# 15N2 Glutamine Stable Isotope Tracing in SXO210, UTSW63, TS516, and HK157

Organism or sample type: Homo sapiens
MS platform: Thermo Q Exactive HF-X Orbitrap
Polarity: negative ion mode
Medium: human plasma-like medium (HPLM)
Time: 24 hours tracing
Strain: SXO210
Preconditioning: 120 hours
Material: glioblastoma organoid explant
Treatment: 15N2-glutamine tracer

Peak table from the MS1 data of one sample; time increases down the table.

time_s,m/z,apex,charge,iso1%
763,165.015,1.0e6,-,-
764,165.014,4.7e5,-,-
764,116.931,1.0e5,-,-
764,310.902,6.5e4,-,-
764,164.463,6.4e4,-,-
765,121.055,3.2e5,-,-
765,238.870,6.4e4,-,-
766,116.934,1.0e5,-,-
766,116.952,6.9e4,-,-
767,121.027,2.9e5,-,-
767,129.056,2.3e5,-,-
767,233.924,6.4e4,-,-
768,72.009,6.8e4,-,-
768,318.922,6.0e4,-,-
769,165.002,2.2e5,-,-
771,120.972,9.7e4,-,-
771,99.009,7.4e4,-,-
772,155.038,7.1e4,-,-
773,121.027,2.3e5,-,-
774,165.015,1.1e6,-,-
774,128.036,5.1e5,-,-
774,165.026,3.1e5,-,-
774,155.005,2.1e5,-,-
774,119.032,9.0e4,-,-
774,138.988,7.4e4,-,-
774,323.038,6.7e4,-,-
774,282.208,6.4e4,-,-
774,216.854,5.5e4,-,-
774,194.947,5.4e4,-,-
775,359.022,7.9e4,-,-
776,77.040,2.7e5,-,-
776,380.001,2.5e5,-,-
776,364.027,2.3e5,-,-
776,159.528,2.1e5,-,-
776,320.052,1.1e5,-,-
776,300.490,6.9e4,-,-
776,80.017,5.5e4,-,-
778,167.024,9.0e5,-,-
778,146.046,8.2e4,-,-
778,483.986,7.9e4,-,-
